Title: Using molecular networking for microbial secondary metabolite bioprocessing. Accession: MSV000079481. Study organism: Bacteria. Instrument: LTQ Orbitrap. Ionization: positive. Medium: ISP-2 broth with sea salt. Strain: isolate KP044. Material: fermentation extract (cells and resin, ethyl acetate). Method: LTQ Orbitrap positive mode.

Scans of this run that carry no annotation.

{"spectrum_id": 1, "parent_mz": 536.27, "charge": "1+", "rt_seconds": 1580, "msms": [[191.0816, 2], [237.0869, 38], [238.0904, 5], [265.0816, 100], [265.2696, 1], [266.0850, 14]]}

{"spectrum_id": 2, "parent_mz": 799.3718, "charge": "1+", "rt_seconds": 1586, "msms": [[609.2516, 4], [623.2669, 8], [625.2828, 4], [697.3034, 33], [698.3069, 11], [711.3185, 100], [712.3218, 33], [725.3339, 18], [726.3372, 6], [739.3499, 10]]}

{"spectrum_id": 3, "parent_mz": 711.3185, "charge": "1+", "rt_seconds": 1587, "msms": [[273.8182, 16], [537.2308, 7], [609.2509, 21], [611.2667, 17], [623.2667, 100], [624.2702, 26], [625.2822, 31], [626.2854, 9], [637.2837, 9], [651.2939, 4]]}

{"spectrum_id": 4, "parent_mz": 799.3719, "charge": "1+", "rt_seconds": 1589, "msms": [[609.2507, 4], [623.2665, 8], [637.2828, 4], [697.3030, 39], [698.3066, 13], [711.3180, 100], [712.3214, 32], [725.3334, 23], [726.3367, 8], [739.3494, 10]]}

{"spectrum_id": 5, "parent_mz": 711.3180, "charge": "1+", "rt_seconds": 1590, "msms": [[273.8188, 5], [609.2515, 27], [610.2552, 6], [611.2683, 16], [612.2697, 6], [623.2672, 100], [624.2704, 25], [625.2827, 35], [626.2866, 6], [637.2823, 20]]}

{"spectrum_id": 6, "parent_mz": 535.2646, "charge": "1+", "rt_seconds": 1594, "msms": [[191.0820, 2], [237.0871, 38], [238.0907, 5], [265.0819, 100], [265.2711, 1], [266.0854, 14]]}

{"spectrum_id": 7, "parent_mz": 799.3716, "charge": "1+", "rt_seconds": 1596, "msms": [[273.8180, 3], [609.2511, 6], [623.2666, 7], [625.2816, 4], [697.3031, 35], [698.3066, 12], [711.3182, 100], [712.3214, 34], [725.3335, 20], [726.3367, 7]]}

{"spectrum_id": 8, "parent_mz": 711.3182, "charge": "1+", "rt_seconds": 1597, "msms": [[273.8181, 14], [537.2297, 6], [609.2510, 39], [610.2539, 10], [611.2668, 23], [623.2665, 100], [624.2694, 25], [625.2822, 39], [626.2834, 11], [637.2826, 10]]}

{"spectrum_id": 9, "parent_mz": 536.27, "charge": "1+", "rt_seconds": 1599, "msms": [[191.0819, 2], [237.0871, 40], [238.0906, 5], [264.8952, 1], [265.0819, 100], [265.2690, 1], [266.0852, 14]]}

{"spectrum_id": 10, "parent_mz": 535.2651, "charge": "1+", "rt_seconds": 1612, "msms": [[223.0715, 3], [237.0869, 23], [251.0663, 15], [265.0817, 100], [265.2702, 1], [273.8184, 6], [329.2679, 1]]}

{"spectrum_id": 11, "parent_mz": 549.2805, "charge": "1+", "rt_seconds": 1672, "msms": [[191.0818, 2], [237.0870, 42], [238.0905, 6], [264.8952, 1], [265.0818, 100], [265.2689, 1], [266.0852, 14]]}

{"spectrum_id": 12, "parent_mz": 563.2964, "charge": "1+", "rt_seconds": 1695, "msms": [[237.0870, 36], [238.0902, 9], [261.0870, 10], [265.0819, 100], [266.0855, 38], [272.7129, 4], [273.8173, 6], [279.0976, 89], [293.1130, 5], [545.3240, 5]]}

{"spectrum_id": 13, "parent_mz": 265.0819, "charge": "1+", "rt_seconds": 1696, "msms": [[72.8827, 3], [89.8794, 2], [97.0721, 2], [139.8301, 2], [183.1715, 3], [184.0351, 2], [199.1846, 4], [204.1895, 4], [237.0869, 100], [238.0905, 31]]}

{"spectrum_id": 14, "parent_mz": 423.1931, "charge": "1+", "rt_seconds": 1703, "msms": [[133.0650, 25], [239.1487, 5], [240.1525, 4], [273.8184, 11], [279.1744, 100], [280.1781, 15], [301.1565, 43], [302.1604, 6], [319.1674, 7], [342.1836, 4]]}

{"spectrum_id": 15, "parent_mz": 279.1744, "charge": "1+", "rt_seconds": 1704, "msms": [[112.0446, 3], [133.0651, 100], [134.0685, 7], [173.0968, 5], [199.1905, 4], [204.1926, 3], [232.2820, 3], [258.7283, 3], [264.1044, 4], [273.8185, 30]]}

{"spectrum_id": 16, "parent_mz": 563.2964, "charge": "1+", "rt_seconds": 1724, "msms": [[191.0817, 2], [237.0869, 41], [238.0904, 5], [265.0817, 100], [265.2706, 1], [266.0851, 13]]}

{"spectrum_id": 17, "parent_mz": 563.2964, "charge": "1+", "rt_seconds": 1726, "msms": [[191.0818, 2], [237.0871, 42], [238.0906, 5], [264.8948, 1], [265.0197, 1], [265.0818, 100], [265.2694, 1], [266.0851, 14]]}

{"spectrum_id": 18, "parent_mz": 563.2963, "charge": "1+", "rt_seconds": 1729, "msms": [[191.0816, 2], [237.0870, 43], [238.0905, 5], [265.0818, 100], [265.2690, 1], [266.0852, 14]]}

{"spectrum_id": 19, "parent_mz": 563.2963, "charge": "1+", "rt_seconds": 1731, "msms": [[191.0815, 2], [237.0867, 40], [238.0902, 4], [265.0814, 100], [265.2702, 1], [266.0848, 13]]}

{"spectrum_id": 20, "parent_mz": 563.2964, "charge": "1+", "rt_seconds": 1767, "msms": [[199.1852, 2], [204.1919, 2], [237.0867, 27], [252.0940, 2], [264.1040, 2], [265.0815, 100], [273.8179, 11], [284.0781, 2], [329.2646, 2], [448.1664, 2]]}

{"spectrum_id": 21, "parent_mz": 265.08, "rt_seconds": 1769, "msms": [[116.9851, 2], [139.9870, 2], [147.9417, 2], [174.0158, 1], [189.8111, 2], [199.1856, 2], [204.1900, 2], [237.0867, 100], [246.9443, 2], [262.2516, 2]]}

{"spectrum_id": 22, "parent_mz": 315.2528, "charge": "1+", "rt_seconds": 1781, "msms": [[121.1011, 1], [139.1117, 3], [149.0959, 1], [167.1065, 1], [185.1169, 11], [203.1272, 40], [259.1897, 100], [273.8175, 1]]}

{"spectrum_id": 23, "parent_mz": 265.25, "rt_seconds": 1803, "msms": [[63.0092, 5], [73.0852, 6], [80.8840, 5], [123.0406, 5], [199.1514, 6], [199.1874, 9], [204.1900, 11], [239.1170, 6], [247.2414, 100], [262.8484, 6]]}

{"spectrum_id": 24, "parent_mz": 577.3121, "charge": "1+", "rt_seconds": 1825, "msms": [[237.0867, 30], [264.1042, 6], [265.0815, 100], [273.8181, 40], [284.0788, 7], [329.2495, 8], [331.9306, 5], [448.1495, 8], [547.8347, 5], [559.3369, 13]]}

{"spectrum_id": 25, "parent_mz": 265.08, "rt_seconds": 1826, "msms": [[66.9357, 4], [78.9149, 5], [96.9363, 4], [106.9647, 4], [130.9779, 5], [146.1226, 5], [199.1865, 5], [204.1911, 6], [206.9489, 4], [237.0869, 100]]}

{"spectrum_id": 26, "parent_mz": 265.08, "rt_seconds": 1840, "msms": [[68.9071, 2], [90.8842, 2], [97.9290, 2], [115.9734, 2], [185.8075, 2], [188.0695, 2], [204.1922, 2], [237.0868, 100], [237.2462, 2], [252.0750, 2]]}

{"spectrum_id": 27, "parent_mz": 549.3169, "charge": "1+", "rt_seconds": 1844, "msms": [[199.1777, 3], [237.0872, 100], [252.0849, 3], [264.1028, 3], [265.0815, 4], [273.8185, 20], [284.0780, 5], [329.2520, 3], [418.3867, 3], [448.1512, 3]]}

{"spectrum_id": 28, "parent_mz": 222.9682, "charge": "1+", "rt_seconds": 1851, "msms": [[62.9225, 5], [77.8706, 4], [86.9315, 4], [98.9841, 12], [112.0340, 4], [124.9997, 13], [125.8470, 4], [160.9762, 100], [199.1726, 6], [204.1920, 8]]}

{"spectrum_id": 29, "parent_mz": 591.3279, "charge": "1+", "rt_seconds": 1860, "msms": [[199.1903, 2], [237.0864, 29], [265.0811, 100], [273.8176, 20], [284.0782, 3], [320.3458, 2], [329.2711, 3], [367.1629, 2], [448.1817, 2], [541.9986, 2]]}

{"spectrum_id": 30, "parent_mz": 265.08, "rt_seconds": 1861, "msms": [[102.9116, 3], [155.9953, 3], [158.8382, 3], [160.8577, 3], [203.2230, 2], [204.1900, 4], [210.2576, 2], [229.8755, 3], [237.0864, 100], [252.0802, 4]]}

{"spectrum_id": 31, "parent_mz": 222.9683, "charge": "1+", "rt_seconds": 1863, "msms": [[78.8913, 6], [98.9843, 16], [109.9348, 5], [112.0355, 6], [124.9997, 12], [140.8464, 6], [160.9763, 100], [186.9769, 6], [198.8482, 6], [199.1761, 7]]}

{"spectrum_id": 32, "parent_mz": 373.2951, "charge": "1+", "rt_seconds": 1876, "msms": [[199.1798, 2], [204.1890, 2], [220.8989, 2], [252.0860, 2], [264.1023, 2], [265.7246, 2], [273.8173, 14], [284.0781, 2], [299.2573, 100], [329.2553, 3]]}

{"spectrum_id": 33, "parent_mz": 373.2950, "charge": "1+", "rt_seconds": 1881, "msms": [[130.8733, 2], [204.1909, 3], [238.2218, 2], [252.0942, 3], [253.7324, 2], [264.1028, 3], [273.8174, 19], [284.0777, 3], [291.8925, 2], [299.2574, 100]]}

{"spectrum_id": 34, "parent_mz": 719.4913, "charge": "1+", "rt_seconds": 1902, "msms": [[204.1902, 9], [252.1014, 10], [265.8936, 10], [273.8175, 63], [284.0786, 16], [329.2734, 10], [463.2507, 100], [464.2536, 18], [645.3750, 14], [719.4882, 16]]}

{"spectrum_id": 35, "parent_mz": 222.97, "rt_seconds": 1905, "msms": [[94.8561, 8], [113.1037, 6], [114.9448, 6], [118.1241, 6], [124.9998, 11], [160.9763, 100], [199.1829, 10], [204.1873, 11], [204.1961, 7], [208.1065, 8]]}

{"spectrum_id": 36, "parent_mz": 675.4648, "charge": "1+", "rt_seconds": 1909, "msms": [[252.1039, 9], [273.8176, 58], [284.0778, 8], [329.2793, 9], [419.2238, 100], [420.2274, 15], [448.1869, 12], [587.4105, 9], [645.3865, 12], [675.4648, 24]]}

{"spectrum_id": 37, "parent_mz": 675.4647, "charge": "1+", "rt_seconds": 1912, "msms": [[204.1891, 6], [264.1027, 8], [273.8174, 46], [284.0768, 9], [329.2754, 8], [375.1992, 8], [419.2239, 100], [420.2274, 16], [645.3826, 11], [675.4639, 20]]}

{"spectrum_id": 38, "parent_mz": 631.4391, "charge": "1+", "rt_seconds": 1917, "msms": [[252.1022, 7], [264.1052, 7], [273.8189, 47], [284.0774, 9], [329.2767, 8], [375.1980, 100], [376.2013, 17], [448.1782, 7], [543.3867, 11], [631.4400, 9]]}

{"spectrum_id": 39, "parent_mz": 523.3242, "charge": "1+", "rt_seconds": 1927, "msms": [[204.1905, 1], [273.8172, 6], [365.2651, 24], [366.2686, 4], [381.2988, 3], [403.2808, 9], [404.2837, 2], [463.3016, 100], [463.7331, 1], [464.3049, 24]]}

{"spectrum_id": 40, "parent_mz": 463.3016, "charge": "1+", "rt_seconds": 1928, "msms": [[199.1881, 2], [204.1934, 3], [252.0983, 2], [273.8173, 14], [284.0771, 3], [329.2735, 2], [381.2991, 11], [403.2806, 100], [404.2843, 20], [448.1761, 2]]}

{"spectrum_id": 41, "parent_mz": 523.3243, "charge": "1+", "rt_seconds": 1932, "msms": [[273.8174, 1], [283.2624, 2], [284.2652, 3], [365.2649, 25], [366.2685, 4], [381.2989, 2], [403.2803, 10], [404.2850, 1], [463.3014, 100], [464.3047, 26]]}

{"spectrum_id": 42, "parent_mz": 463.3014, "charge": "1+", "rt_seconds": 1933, "msms": [[199.1868, 4], [204.1956, 3], [271.8541, 3], [272.2152, 3], [272.8398, 3], [273.8186, 5], [284.0768, 4], [381.2990, 12], [403.2804, 100], [404.2840, 22]]}

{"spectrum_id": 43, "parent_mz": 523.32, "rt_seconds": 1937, "msms": [[199.1873, 3], [204.1930, 4], [273.0526, 3], [273.8173, 3], [284.0775, 3], [365.2649, 25], [366.2677, 5], [403.2818, 8], [463.3015, 100], [464.3044, 25]]}

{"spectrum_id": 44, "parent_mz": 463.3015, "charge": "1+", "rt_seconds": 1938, "msms": [[129.0228, 6], [199.1851, 7], [204.1944, 7], [252.0931, 9], [264.1030, 6], [273.8175, 55], [284.0768, 9], [329.2657, 8], [403.2805, 100], [404.2846, 21]]}

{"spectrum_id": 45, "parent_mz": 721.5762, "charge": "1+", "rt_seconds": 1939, "msms": [[199.1897, 6], [204.1921, 7], [252.0992, 7], [273.8174, 41], [284.0778, 7], [397.2732, 100], [398.2767, 16], [448.1746, 6], [645.3724, 8], [651.9764, 6]]}

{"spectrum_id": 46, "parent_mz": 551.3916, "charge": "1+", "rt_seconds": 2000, "msms": [[215.0159, 3], [327.1406, 25], [328.1442, 3], [439.2655, 100], [439.6671, 1], [440.2689, 19], [480.2933, 2]]}

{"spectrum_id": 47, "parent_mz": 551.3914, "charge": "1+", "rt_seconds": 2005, "msms": [[215.0155, 3], [273.8174, 3], [327.1403, 25], [328.1436, 4], [439.2649, 100], [439.6705, 1], [440.2684, 18], [480.2913, 2]]}

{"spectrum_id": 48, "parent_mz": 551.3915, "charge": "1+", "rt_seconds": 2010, "msms": [[215.0156, 3], [273.8172, 2], [327.1402, 25], [328.1436, 3], [439.2648, 100], [439.6669, 1], [440.2682, 19], [480.2910, 2]]}

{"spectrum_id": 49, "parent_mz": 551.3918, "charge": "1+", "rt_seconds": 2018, "msms": [[215.0159, 3], [273.8174, 3], [327.1405, 23], [328.1442, 3], [438.8604, 1], [439.2652, 100], [439.6673, 1], [440.2686, 23], [441.2711, 3], [480.2917, 2]]}

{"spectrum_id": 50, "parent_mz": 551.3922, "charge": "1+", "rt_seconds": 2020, "msms": [[215.0156, 3], [273.8170, 4], [327.1403, 23], [328.1436, 4], [438.8660, 1], [439.2649, 100], [439.6638, 1], [440.2684, 23], [441.2706, 3], [480.2915, 2]]}

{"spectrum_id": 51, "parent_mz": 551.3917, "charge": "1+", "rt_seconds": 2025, "msms": [[215.0160, 3], [273.8176, 6], [327.1405, 24], [328.1437, 3], [329.2638, 1], [439.2653, 100], [439.6647, 1], [440.2687, 24], [441.2711, 3], [480.2929, 1]]}

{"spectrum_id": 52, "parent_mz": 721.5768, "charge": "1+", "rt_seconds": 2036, "msms": [[223.0614, 5], [272.8871, 6], [273.0499, 6], [273.8177, 10], [284.0770, 7], [397.2733, 100], [398.2764, 16], [448.1914, 5], [645.3976, 9], [651.9759, 6]]}

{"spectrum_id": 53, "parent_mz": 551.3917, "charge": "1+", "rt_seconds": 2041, "msms": [[215.0159, 3], [252.0896, 2], [273.8172, 15], [284.0769, 3], [298.3455, 2], [327.1402, 23], [328.1427, 3], [439.2649, 100], [440.2686, 21], [448.1623, 3]]}

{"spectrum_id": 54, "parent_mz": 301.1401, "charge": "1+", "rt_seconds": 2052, "msms": [[80.0286, 4], [171.0049, 28], [189.0154, 100], [204.1882, 6], [233.0027, 4], [236.2237, 4], [240.9935, 5], [252.0738, 4], [273.8177, 43], [284.0771, 6]]}

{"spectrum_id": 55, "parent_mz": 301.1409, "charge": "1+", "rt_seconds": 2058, "msms": [[127.8403, 3], [129.9822, 3], [135.9442, 3], [171.0055, 20], [189.0160, 100], [197.1601, 3], [204.1861, 6], [273.8180, 30], [274.0575, 3], [284.0783, 5]]}

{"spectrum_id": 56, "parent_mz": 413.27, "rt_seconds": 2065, "msms": [[112.0357, 6], [173.9890, 8], [174.0614, 6], [199.1773, 8], [204.1872, 11], [265.7472, 8], [273.8182, 47], [284.0787, 12], [301.1411, 100], [329.2527, 9]]}

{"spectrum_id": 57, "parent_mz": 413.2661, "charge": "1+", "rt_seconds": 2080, "msms": [[116.8942, 7], [199.1945, 7], [204.1857, 9], [252.1051, 9], [265.7972, 8], [273.8174, 61], [284.0764, 11], [301.1404, 100], [302.1432, 15], [329.2810, 12]]}

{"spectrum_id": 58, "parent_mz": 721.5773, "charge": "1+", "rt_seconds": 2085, "msms": [[199.1986, 5], [204.1862, 5], [252.1113, 6], [273.8171, 35], [284.0770, 5], [390.7533, 5], [397.2732, 100], [398.2761, 13], [448.1995, 5], [645.4059, 8]]}

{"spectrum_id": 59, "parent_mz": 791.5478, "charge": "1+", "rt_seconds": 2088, "msms": [[273.8174, 42], [284.0779, 6], [329.2752, 7], [448.1805, 6], [463.2504, 7], [507.2760, 100], [508.2802, 19], [645.3805, 10], [703.4910, 5], [791.5448, 39]]}

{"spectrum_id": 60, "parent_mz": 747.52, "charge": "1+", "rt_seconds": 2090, "msms": [[199.1911, 6], [252.0972, 7], [273.8174, 41], [284.0786, 9], [373.1923, 6], [448.1857, 8], [463.2499, 100], [464.2537, 22], [645.3775, 12], [747.5198, 30]]}
